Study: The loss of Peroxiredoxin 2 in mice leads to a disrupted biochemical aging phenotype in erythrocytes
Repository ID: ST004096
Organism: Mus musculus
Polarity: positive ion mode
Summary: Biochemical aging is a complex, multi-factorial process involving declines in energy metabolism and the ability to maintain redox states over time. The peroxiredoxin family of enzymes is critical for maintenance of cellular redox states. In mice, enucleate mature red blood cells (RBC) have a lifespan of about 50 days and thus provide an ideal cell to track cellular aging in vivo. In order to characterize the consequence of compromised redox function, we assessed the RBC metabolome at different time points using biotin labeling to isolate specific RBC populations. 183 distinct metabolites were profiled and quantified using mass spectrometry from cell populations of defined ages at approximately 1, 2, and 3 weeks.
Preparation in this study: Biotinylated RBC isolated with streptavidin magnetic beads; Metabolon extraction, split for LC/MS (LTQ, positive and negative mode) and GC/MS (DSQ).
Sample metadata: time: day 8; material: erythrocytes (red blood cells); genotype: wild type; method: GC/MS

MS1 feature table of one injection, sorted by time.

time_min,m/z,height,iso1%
17.65,323.2,6.0e4,-
17.66,96.8,8.9e4,-
17.66,206.4,2.6e5,-
17.66,115.1,7.0e4,-
17.66,248.7,6.9e4,-
17.67,355.1,1.5e5,-
17.67,205.5,1.5e5,-
17.67,267.3,8.0e4,-
17.68,355.3,1.0e5,-
17.68,223.2,6.5e4,-
17.68,428.8,6.4e4,-
17.68,81.2,7.4e4,-
17.68,132.0,6.9e4,-
17.69,176.8,8.0e4,-
17.69,295.2,6.0e4,-
17.69,146.3,1.3e5,-
17.69,133.3,1.2e5,-
17.69,59.1,7.2e4,-
17.69,268.1,7.0e4,-
17.70,95.7,9.7e4,-
17.70,253.0,6.4e4,-
17.70,339.5,6.1e4,-
17.70,324.7,8.9e4,-
17.70,177.2,8.6e4,-
17.71,265.2,1.6e5,-
17.71,329.1,6.1e4,-
17.71,97.3,5.9e4,-
17.71,118.0,5.8e4,-
17.72,72.3,2.2e5,-
17.72,266.4,9.0e4,-
17.72,279.5,6.5e4,-
17.72,55.1,9.6e4,-
17.73,133.0,2.2e5,-
17.73,131.0,7.1e4,-
17.73,279.0,6.6e4,-
17.73,340.3,8.4e4,-
17.74,176.8,8.6e4,-
17.74,399.3,8.2e4,-
17.74,428.6,6.4e4,-
17.75,249.0,1.0e5,-
17.75,210.1,9.1e4,-
17.75,203.9,7.8e4,-
17.75,95.1,6.1e4,-
17.76,133.4,1.1e5,-
17.76,55.1,6.6e4,-
17.77,251.1,8.1e4,-
17.77,93.0,6.1e4,-
17.77,415.1,7.5e4,37
17.77,401.1,6.6e4,-
17.77,295.0,5.9e4,-
17.77,367.2,5.9e4,-
17.78,220.9,8.3e4,-
17.78,133.9,6.6e4,-
17.78,114.8,7.2e4,-
17.79,252.1,7.2e4,-
17.79,135.2,9.2e4,17
17.79,96.9,8.7e4,-
17.79,119.0,7.9e4,-
17.79,190.3,6.7e4,-
17.79,325.9,6.2e4,-
17.79,76.9,6.0e4,-
17.80,430.2,8.2e4,-
17.80,78.0,6.5e4,-
17.80,355.4,7.4e4,-
17.81,146.7,2.1e5,-
17.81,280.3,1.3e5,-
17.81,103.0,8.3e4,-
17.81,145.3,6.3e4,-
17.81,399.3,6.1e4,-
17.82,222.1,5.9e4,-
17.82,149.2,8.3e4,-
17.83,177.2,8.7e4,-
17.83,59.1,7.2e4,-
17.83,415.1,6.9e4,-
17.83,204.5,8.4e4,-
17.84,205.1,1.4e5,-
17.84,248.8,6.6e4,-
17.84,340.2,6.3e4,-
17.84,189.8,6.1e4,-
17.84,279.3,7.1e4,-
17.84,77.0,8.0e4,-
17.84,251.0,7.4e4,-
17.86,203.2,6.8e4,-
17.86,205.7,1.6e5,-
17.86,95.3,8.1e4,-
17.86,251.3,7.2e4,-
17.86,178.1,6.3e4,-
17.86,399.2,6.0e4,-
17.87,280.6,2.7e5,-
17.87,132.4,8.4e4,-
17.87,326.2,8.8e4,-
17.87,295.1,6.8e4,-
17.87,56.2,6.4e4,-
17.88,177.0,1.0e5,-
17.88,268.1,7.9e4,-
17.89,146.4,1.1e5,-
17.89,279.9,8.4e4,-
17.89,179.2,7.1e4,-
17.90,355.1,1.5e5,-
17.90,356.2,6.8e4,-
17.91,280.5,2.3e5,-
17.91,249.1,7.5e4,-
17.91,146.6,2.6e5,-
17.91,96.6,1.2e5,-
17.91,415.1,9.7e4,-
17.91,132.2,8.5e4,-
17.92,148.1,1.5e5,-
17.92,203.3,7.3e4,-
17.92,278.7,5.8e4,-
17.92,326.5,1.0e5,-
17.93,340.7,1.7e5,-
17.93,134.2,6.1e4,-
17.94,55.2,7.1e4,-
17.94,280.4,1.7e5,-
17.94,251.1,8.6e4,-
17.94,194.3,7.8e4,-
17.94,266.2,7.7e4,-
17.94,430.1,9.2e4,-
17.95,72.2,1.8e5,-
17.95,328.0,6.8e4,-
17.96,131.0,7.5e4,-
17.96,326.5,1.1e5,-
17.96,222.1,6.5e4,-
17.97,190.6,1.3e5,-
17.97,429.1,2.0e5,-
17.97,146.7,1.7e5,-
17.97,58.3,6.5e4,-
17.98,205.8,2.0e5,-
17.98,95.3,8.6e4,-
17.98,103.1,7.2e4,-
17.99,223.2,6.7e4,-
17.99,190.0,6.1e4,-
17.99,71.7,6.1e4,-
17.99,279.4,8.2e4,-
18.00,266.5,7.7e4,-
18.01,431.1,6.2e4,37
18.02,132.3,7.3e4,-
18.02,189.0,6.4e4,-
18.02,211.1,5.9e4,-
18.03,266.0,8.6e4,-
